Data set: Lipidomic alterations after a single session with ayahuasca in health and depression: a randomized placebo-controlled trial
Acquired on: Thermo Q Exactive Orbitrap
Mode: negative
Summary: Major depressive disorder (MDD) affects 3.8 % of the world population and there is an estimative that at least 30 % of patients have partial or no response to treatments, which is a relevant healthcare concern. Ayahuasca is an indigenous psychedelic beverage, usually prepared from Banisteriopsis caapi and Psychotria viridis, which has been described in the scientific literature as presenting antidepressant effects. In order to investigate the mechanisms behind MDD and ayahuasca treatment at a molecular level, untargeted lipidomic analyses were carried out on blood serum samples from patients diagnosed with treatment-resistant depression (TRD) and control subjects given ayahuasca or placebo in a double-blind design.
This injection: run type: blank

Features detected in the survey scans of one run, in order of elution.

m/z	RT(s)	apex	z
343.0369	310	6.5e4	-
356.9767	310	6.5e4	-
358.9471	310	8.9e4	-
142.9097	310	6.9e4	-
209.0671	310	6.7e4	-
217.0861	311	9.7e4	-
127.0764	311	8.0e4	-
217.0221	311	6.6e4	-
254.9067	311	6.2e4	-
188.9718	312	6.9e4	-
391.3160	312	6.6e4	-
300.2628	313	8.6e4	-
149.0607	313	8.4e4	-
139.0231	313	7.5e4	-
231.0873	313	7.3e4	-
365.2463	313	3.6e5	1
216.9879	313	1.3e5	-
122.0248	313	6.2e4	-
141.0112	314	2.6e5	-
216.9161	314	1.2e5	-
136.8631	314	8.1e4	-
435.8613	314	7.3e4	-
470.2606	315	1.0e5	-
283.1916	315	8.7e4	-
423.3841	315	6.2e4	-
209.0043	316	9.4e4	-
343.1762	316	8.1e4	-
621.0006	316	6.1e4	-
117.0557	317	9.5e4	-
624.2361	317	8.7e4	-
406.9360	317	7.8e4	-
169.1233	317	6.4e4	-
316.9247	317	6.4e4	-
140.9719	318	1.3e5	-
391.3062	318	7.4e4	-
361.1868	318	6.6e4	-
146.9185	318	6.4e4	-
167.0712	318	6.1e4	-
141.0243	318	1.3e5	-
299.1866	318	6.6e4	-
459.2604	318	6.1e4	-
298.1566	319	6.8e4	-
444.8632	319	6.4e4	-
167.9279	319	6.4e4	-
156.9514	319	6.1e4	-
183.0330	320	6.4e4	-
451.8754	320	6.2e4	-
550.8399	321	7.0e4	-
127.9965	321	6.5e4	-
217.0132	321	2.7e5	-
532.9811	321	1.4e5	-
141.0612	321	1.3e5	-
217.0880	321	1.3e5	-
372.8652	321	9.4e4	-
415.2334	321	6.4e4	-
333.1555	322	8.7e4	-
188.0104	322	8.6e4	-
301.1656	322	8.0e4	-
567.2246	323	1.1e5	-
280.2363	323	1.1e5	-
225.1133	323	7.3e4	-
352.9484	323	6.7e4	-
122.0329	324	9.0e4	-
249.1496	324	8.0e4	-
213.0155	324	6.9e4	-
134.8651	324	1.7e5	-
267.2329	324	1.4e5	-
224.0232	324	1.1e5	-
356.0107	324	8.5e4	-
303.1448	324	7.3e4	-
178.0444	324	6.5e4	-
280.9740	325	3.0e5	-
490.2501	325	2.2e5	-
471.2814	325	2.0e5	-
430.9910	325	1.5e5	-
531.2835	325	1.4e5	-
300.0809	325	1.2e5	-
327.1806	326	1.4e5	-
131.0713	326	1.2e5	-
145.0870	326	1.0e5	-
259.1188	326	9.3e4	-
327.1450	326	8.8e4	-
116.9285	326	8.7e4	-
169.0169	326	7.4e4	-
479.3229	326	7.4e4	-
206.9804	326	7.0e4	-
377.0581	327	3.5e5	-
591.2795	327	2.4e5	-
463.0123	327	2.1e5	-
315.1449	327	1.8e5	-
318.0365	327	1.4e5	-
496.3132	327	1.4e5	1
585.5100	327	1.2e5	-
510.3285	327	1.2e5	-
401.2179	327	1.1e5	-
369.3010	327	1.1e5	-
313.1652	327	1.0e5	-
276.9313	327	1.0e5	-
175.0975	327	9.6e4	-
294.1791	327	8.9e4	-
243.1601	327	8.5e4	-
229.1443	327	8.3e4	-
285.2072	327	8.0e4	-
297.2799	327	7.6e4	-
136.0165	327	7.3e4	-
425.0535	327	7.2e4	-
165.0556	327	7.0e4	-
418.9677	327	6.3e4	-
618.2984	327	3.6e5	1
541.3233	327	1.7e5	-
372.2754	327	1.4e5	-
594.2788	327	1.4e5	-
515.2995	327	1.3e5	-
141.0613	327	1.3e5	-
331.1760	327	1.2e5	-
453.2885	327	1.2e5	-
299.1498	327	1.2e5	-
139.0070	327	1.1e5	-
241.1809	327	1.1e5	-
217.1081	327	1.0e5	-
231.0873	327	1.0e5	-
155.1077	327	9.5e4	-
366.2688	327	9.5e4	-
185.0277	327	9.2e4	-
319.0336	327	9.1e4	-
315.1812	327	8.4e4	-
126.9871	327	8.2e4	-
213.0768	327	7.4e4	-
445.2423	327	6.8e4	-
245.1031	327	6.7e4	-
355.0107	328	3.3e5	-
392.2655	328	3.2e5	1
491.2445	328	2.8e5	1
141.0114	328	2.6e5	-
467.2861	328	2.3e5	-
389.0799	328	1.9e5	-
228.0452	328	1.7e5	-
265.1478	328	1.5e5	-
227.1289	328	1.3e5	-
201.0305	328	9.9e4	-
459.2606	328	9.6e4	-
283.1915	328	9.4e4	-
173.0454	328	9.2e4	-
189.0073	328	9.2e4	-
372.8656	328	7.3e4	-
141.1697	328	7.2e4	-
172.1061	328	6.5e4	-
289.1295	328	6.1e4	-
513.3024	329	3.0e5	-
282.9712	329	1.7e5	-
445.2567	329	1.5e5	-
434.9321	329	1.4e5	-
186.1136	329	1.1e5	-
375.2936	329	1.1e5	-
257.1030	329	1.0e5	-
431.2285	329	7.9e4	-
131.0614	329	6.9e4	-
123.0564	329	6.8e4	-
403.2339	329	6.1e4	-
390.3144	330	3.4e5	-
217.0171	330	1.3e5	-
375.1660	330	7.8e4	-
282.2521	330	1.1e5	-
125.9001	330	1.0e5	-
345.1554	330	9.1e4	-
435.8610	330	8.3e4	-
291.0075	330	6.7e4	-
218.9632	331	7.9e4	-
216.9159	332	1.4e5	-
216.9944	332	2.9e5	-
125.0431	332	9.9e4	-
253.1443	332	6.7e4	-
141.0624	333	1.2e5	-
356.9770	333	9.0e4	-
290.9058	333	7.5e4	-
217.0887	334	1.4e5	-
387.2026	334	9.5e4	-
259.1552	334	8.7e4	-
223.0283	334	7.7e4	-
127.9965	334	7.1e4	-
371.1708	334	6.8e4	-
381.3374	335	1.1e5	-
159.1025	335	1.0e5	-
274.9621	335	8.0e4	-
149.0607	335	6.2e4	-
225.1133	335	8.5e4	-
256.9581	335	8.0e4	-
146.9598	336	1.3e5	-
229.1079	336	8.5e4	-
188.9718	336	8.1e4	-
197.0204	337	6.1e4	-
216.9191	338	1.4e5	-
161.0455	338	9.8e4	-
364.9282	338	7.0e4	-
215.1652	338	6.9e4	-
136.8630	338	9.9e4	-
597.2173	338	7.4e4	-
197.1182	339	7.3e4	-
413.2207	339	7.3e4	-
289.9086	340	1.1e5	-
407.2651	340	9.7e4	-
147.0134	340	6.9e4	-
217.0173	340	1.2e5	-
233.9785	340	9.7e4	-
219.9991	340	9.6e4	-
300.0804	340	8.1e4	-
569.2220	340	7.0e4	-
225.1494	340	6.8e4	-
217.0134	341	2.9e5	-
550.8393	341	7.0e4	-
490.8729	341	6.7e4	-
415.3064	342	1.0e5	-
372.8653	342	8.6e4	-
336.8938	342	7.2e4	-
189.0074	342	7.0e4	-
359.2077	342	6.7e4	-
385.9704	343	1.4e5	-
176.9809	343	9.5e4	-
428.9151	343	8.1e4	-
157.0355	343	7.1e4	-
257.2396	343	1.0e5	-
300.2626	343	7.4e4	-
183.0046	344	7.2e4	-
301.0774	344	6.5e4	-
169.1235	344	6.3e4	-
230.0280	345	8.7e4	-
173.0454	345	7.0e4	-
371.1704	345	6.5e4	-
184.0978	345	6.3e4	-
140.9721	346	1.2e5	-
127.9965	346	7.1e4	-
122.0248	346	6.4e4	-
375.2023	346	6.2e4	-
415.2335	346	8.0e4	-
193.0869	347	8.8e4	-
366.2705	347	7.1e4	-
216.9160	348	1.1e5	-
347.8781	348	8.1e4	-
218.9631	348	7.9e4	-
123.0564	348	6.1e4	-
379.2520	349	2.8e5	1
285.2708	349	1.7e5	-
393.9046	349	1.2e5	-
157.9941	349	7.3e4	-
146.9184	349	6.8e4	-
365.2670	349	2.6e5	-
118.0411	349	9.8e4	-
433.9552	349	9.6e4	-
234.9287	349	7.3e4	-
156.9515	349	7.1e4	-
375.1662	349	6.1e4	-
517.0031	349	6.1e4	-
275.0261	350	6.7e4	-
361.0119	351	9.5e4	-
139.0231	351	8.1e4	-
211.9313	351	6.1e4	-
219.9990	351	9.2e4	-
165.0408	351	8.9e4	-
245.1031	351	6.6e4	-
286.9509	351	6.4e4	-
155.1077	352	9.2e4	-
223.0277	352	6.2e4	-
451.8751	353	6.2e4	-
424.8563	354	6.6e4	-
343.1760	354	6.3e4	-
298.2466	354	6.3e4	-
351.2207	354	1.5e5	-
140.9862	354	8.2e4	-
315.1812	354	7.0e4	-
141.0112	355	2.4e5	-
285.2072	355	7.9e4	-
490.8727	355	7.5e4	-
445.2434	355	6.6e4	-
122.0248	355	6.3e4	-
171.0663	356	8.3e4	-
157.0355	356	6.6e4	-
356.9768	356	6.6e4	-
146.9600	357	1.2e5	-
372.8654	357	9.7e4	-
111.0200	357	8.9e4	-
300.0806	357	8.1e4	-
113.0245	357	7.7e4	-
406.9360	357	6.5e4	-
469.3111	357	6.3e4	-
117.0557	357	9.1e4	-
229.0446	357	6.9e4	-
465.2797	358	1.1e5	-
172.1061	358	6.6e4	-
229.1078	359	9.0e4	-
213.0156	359	7.1e4	-
206.9804	359	6.1e4	-
197.1182	360	7.9e4	-
173.0454	360	6.8e4	-
303.1448	360	6.3e4	-
415.3065	360	1.7e5	-
142.9097	360	8.7e4	-
435.8606	360	6.6e4	-
211.9315	360	6.4e4	-
189.9795	360	6.4e4	-
169.0169	361	8.0e4	-
352.9488	361	6.3e4	-
412.9502	362	7.1e4	-
215.1651	362	6.9e4	-
217.0131	363	2.8e5	-
217.0172	363	1.3e5	-
127.9965	363	8.0e4	-
251.1481	363	7.4e4	-
301.1655	363	7.1e4	-
445.2434	363	6.4e4	-
149.0607	363	8.8e4	-
403.1972	363	7.5e4	-
183.0330	363	6.5e4	-
317.1969	363	6.1e4	-
141.0112	364	2.5e5	-
469.8851	364	1.2e5	-
146.9601	364	1.2e5	-
142.0121	365	1.0e5	-
227.0924	365	6.7e4	-
269.1394	365	6.4e4	-
146.9610	365	9.1e4	-
270.2521	366	1.1e5	-
336.8937	366	9.8e4	-
218.9632	366	7.0e4	-
332.8838	366	6.2e4	-
217.0131	367	3.0e5	-
327.2538	367	6.3e4	-
472.9166	367	6.1e4	-
614.9841	368	1.1e5	-
391.3157	368	9.6e4	-
451.8755	368	8.7e4	-
356.9767	368	8.6e4	-
189.0073	368	8.6e4	-
371.1703	368	7.0e4	-
459.2599	368	6.7e4	-
231.0871	368	6.2e4	-
216.9888	368	1.4e5	-
303.1448	368	7.6e4	-
222.9764	368	7.2e4	-
175.0974	368	6.9e4	-
168.0301	369	9.2e4	-
224.0232	369	8.8e4	-
286.9508	369	7.1e4	-
249.1494	370	7.9e4	-
508.3566	370	7.4e4	-
172.1060	370	7.1e4	-
259.1551	370	6.1e4	-
213.1135	371	6.9e4	-
375.1660	371	6.5e4	-
216.9858	371	6.4e4	-
334.8966	371	1.8e5	-
217.0177	371	1.3e5	-
223.0277	372	6.6e4	-
311.2955	372	6.5e4	-
332.8837	372	6.4e4	-
216.9166	373	1.2e5	-
183.0047	373	7.8e4	-
300.9121	373	6.5e4	-
149.0093	373	6.1e4	-
453.2906	374	8.7e4	-
539.3456	374	7.6e4	-
407.2809	374	6.5e4	-
141.0110	374	2.5e5	-
331.1761	374	8.0e4	-
217.0902	375	1.2e5	-
141.0625	375	1.1e5	-
188.9718	375	8.1e4	-
619.2999	375	7.9e4	-
301.1294	375	7.7e4	-
285.2071	375	7.3e4	-
479.3231	375	6.3e4	-
301.0779	375	6.0e4	-
256.9194	376	1.2e5	-
543.2297	376	7.6e4	-
391.3054	376	6.7e4	-
333.1552	376	6.6e4	-
341.1962	376	6.3e4	-
231.0872	377	7.3e4	-
283.1550	377	6.4e4	-
123.0564	377	6.3e4	-
378.9849	377	9.9e4	-
442.8664	377	9.4e4	-
242.1761	378	2.3e5	-
127.0764	378	7.0e4	-
459.2604	378	6.3e4	-
217.0139	379	2.7e5	-
136.8630	379	6.6e4	-
298.2468	379	6.3e4	-
141.0612	379	1.3e5	-
216.9851	379	8.5e4	-
403.3064	380	3.4e5	1
230.0280	380	7.9e4	-
229.1079	380	6.2e4	-
365.8886	381	1.1e5	-
125.8999	381	9.6e4	-
245.1031	381	7.0e4	-
391.3055	381	6.7e4	-
375.1660	381	6.6e4	-
197.0820	382	7.1e4	-
838.5598	382	6.3e4	-
373.8974	382	1.9e5	-
